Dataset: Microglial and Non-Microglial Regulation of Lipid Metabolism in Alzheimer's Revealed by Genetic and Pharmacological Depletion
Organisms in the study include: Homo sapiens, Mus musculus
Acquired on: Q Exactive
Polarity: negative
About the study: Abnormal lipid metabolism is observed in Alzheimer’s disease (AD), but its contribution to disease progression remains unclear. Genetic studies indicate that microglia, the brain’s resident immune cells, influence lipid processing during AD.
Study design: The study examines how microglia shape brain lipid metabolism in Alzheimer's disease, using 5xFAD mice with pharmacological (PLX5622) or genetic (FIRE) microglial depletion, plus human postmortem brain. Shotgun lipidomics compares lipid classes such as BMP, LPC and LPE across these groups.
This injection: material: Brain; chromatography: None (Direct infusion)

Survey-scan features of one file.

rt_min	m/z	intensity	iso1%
3.57	736.502	5.0e4	38
3.57	968.940	4.9e4	-
3.57	816.572	4.9e4	46
3.57	782.487	4.8e4	41
3.57	863.635	4.8e4	-
3.57	544.315	4.7e4	-
3.57	527.444	4.7e4	35
3.57	866.542	4.6e4	51
3.57	754.573	4.5e4	60
3.57	554.951	4.4e4	-
3.57	793.596	4.3e4	37
3.57	934.938	4.3e4	-
3.57	509.374	4.2e4	32
3.57	758.486	4.1e4	-
3.57	784.501	4.1e4	43
3.57	808.500	4.1e4	62
3.57	530.299	4.0e4	-
3.57	880.533	4.0e4	51
3.57	756.588	4.0e4	43
3.57	886.603	3.8e4	62
3.57	780.528	3.8e4	53
3.57	537.265	3.6e4	-
3.57	868.947	3.6e4	-
3.57	858.619	3.6e4	60
3.57	764.534	3.6e4	-
3.57	821.542	3.5e4	-
3.57	892.577	3.4e4	44
3.57	752.497	3.4e4	-
3.57	920.610	3.3e4	57
3.57	800.495	3.2e4	-
3.57	832.640	3.1e4	52
3.57	863.562	3.1e4	55
3.57	876.525	3.1e4	49
3.57	597.426	3.1e4	-
3.57	926.929	3.1e4	-
3.57	806.567	3.0e4	-
3.57	902.598	3.0e4	53
3.57	737.486	2.9e4	-
3.57	992.920	2.9e4	-
3.57	786.848	2.9e4	-
3.57	533.234	2.9e4	-
3.57	679.504	2.9e4	41
3.57	627.377	2.9e4	-
3.57	823.524	2.8e4	-
3.57	581.431	2.8e4	44
3.57	804.469	2.8e4	54
3.57	970.916	2.7e4	-
3.57	909.545	2.6e4	-
3.57	846.500	2.6e4	46
3.57	842.623	2.5e4	49
3.57	976.925	2.5e4	-
3.57	577.260	2.5e4	-
3.57	916.506	2.5e4	-
3.57	872.517	2.5e4	-
3.57	820.463	2.5e4	-
3.57	737.533	2.4e4	-
3.57	876.620	2.4e4	-
3.57	814.550	2.4e4	-
3.57	830.544	2.4e4	-
3.57	876.933	2.4e4	-
3.57	780.469	2.4e4	55
3.57	825.521	2.3e4	-
3.57	832.500	2.3e4	-
3.57	603.473	2.2e4	-
3.57	782.564	2.2e4	-
3.57	850.606	2.2e4	62
3.57	849.656	2.2e4	-
3.57	709.454	2.2e4	-
3.57	865.498	2.2e4	-
3.57	904.927	2.2e4	-
3.57	960.931	2.2e4	-
3.57	918.593	2.1e4	55
3.57	943.505	2.0e4	-
3.57	910.460	1.9e4	58
3.57	876.666	1.9e4	62
3.57	621.286	1.9e4	20
3.57	821.626	1.8e4	-
3.57	581.291	1.8e4	-
3.57	878.494	1.8e4	-
3.57	874.486	1.7e4	-
3.57	872.590	1.7e4	-
3.57	892.613	1.7e4	-
3.57	902.517	1.6e4	-
3.57	936.915	1.6e4	-
3.57	769.501	1.5e4	-
3.57	572.478	1.5e4	-
3.57	539.262	1.4e4	-
3.57	808.559	1.4e4	-
3.57	632.446	1.4e4	-
3.57	535.230	1.4e4	-
3.57	751.425	1.3e4	-
3.57	549.317	1.3e4	-
3.57	886.441	1.3e4	-
3.57	721.502	1.3e4	-
3.57	904.514	1.3e4	-
3.57	941.801	1.3e4	-
3.57	619.286	1.2e4	-
3.57	884.444	1.2e4	-
3.57	734.531	1.2e4	-
3.57	946.578	1.1e4	-
3.57	591.400	1.1e4	-
3.57	680.572	1.1e4	-
3.57	830.625	1.1e4	-
3.58	558.403	1.9e4	-
3.58	537.208	8.5e3	-
3.58	547.192	1.8e3	-
3.60	517.182	1.9e3	-
3.62	597.426	1.1e5	-
3.62	954.924	2.8e4	18
3.62	934.938	2.3e4	-
3.62	886.920	1.0e4	-
3.62	582.435	8.0e3	-
3.62	521.249	4.2e3	-
3.62	503.203	3.2e3	-
3.63	766.535	1.2e5	45
3.63	693.468	1.2e5	42
3.63	986.834	1.0e5	21
3.63	844.559	7.2e4	48
3.63	816.528	6.8e4	-
3.63	775.544	5.9e4	20
3.63	840.527	5.5e4	-
3.63	747.514	5.5e4	39
3.63	762.504	5.5e4	48
3.63	750.541	5.5e4	-
3.63	820.559	4.6e4	52
3.63	824.570	4.4e4	55
3.63	723.515	4.3e4	-
3.63	659.535	4.2e4	46
3.63	847.641	3.6e4	38
3.63	920.922	3.4e4	-
3.63	726.541	3.2e4	40
3.63	838.556	3.2e4	54
3.63	778.556	3.1e4	-
3.63	868.559	3.1e4	57
3.63	728.557	2.9e4	47
3.63	952.832	2.9e4	-
3.63	711.434	2.9e4	26
3.63	892.483	2.7e4	-
3.63	986.913	2.6e4	-
3.63	772.525	2.6e4	69
3.63	700.525	2.5e4	44
3.63	906.630	2.5e4	72
3.63	818.625	2.3e4	-
3.63	798.481	2.3e4	45
3.63	744.551	2.3e4	56
3.63	854.931	2.3e4	-
3.63	968.939	2.2e4	-
3.63	716.520	2.1e4	43
3.63	886.841	2.0e4	-
3.63	631.504	2.0e4	-
3.63	920.843	1.9e4	-
3.63	629.488	1.9e4	-
3.63	657.520	1.8e4	48
3.63	820.929	1.8e4	-
3.63	788.519	1.8e4	-
3.63	601.495	1.7e4	-
3.63	780.527	1.7e4	46
3.63	509.374	1.7e4	36
3.63	784.500	1.6e4	-
3.63	779.576	1.6e4	-
3.63	863.635	1.5e4	-
3.63	777.562	1.5e4	-
3.63	738.504	1.5e4	-
3.63	754.938	1.5e4	-
3.63	837.533	1.5e4	-
3.63	754.572	1.4e4	-
3.63	654.945	1.4e4	-
3.63	524.275	1.2e4	-
3.63	793.595	1.2e4	-
3.63	760.511	1.2e4	-
3.63	816.572	1.2e4	-
3.63	970.917	1.2e4	-
3.63	763.565	1.2e4	-
3.63	863.609	1.2e4	-
3.63	819.528	1.1e4	-
3.63	679.504	1.1e4	-
3.63	800.496	1.1e4	-
3.63	756.588	1.0e4	-
3.63	838.625	1.0e4	-
3.63	926.929	9.4e3	-
3.63	793.530	9.1e3	-
3.63	743.540	8.8e3	-
3.63	905.618	8.2e3	-
3.63	603.473	8.1e3	-
3.63	878.519	7.7e3	-
3.63	509.213	7.6e3	-
3.63	659.547	7.1e3	-
3.63	627.376	7.1e3	-
3.63	825.521	7.0e3	-
3.63	781.473	6.9e3	-
3.63	786.848	6.9e3	-
3.63	851.493	6.7e3	-
3.63	902.517	6.6e3	-
3.63	583.428	6.6e3	-
3.63	631.486	6.3e3	-
3.63	850.508	6.3e3	-
3.63	806.567	6.1e3	-
3.63	537.244	5.6e3	-
3.63	656.572	5.5e3	-
3.63	960.931	5.1e3	-
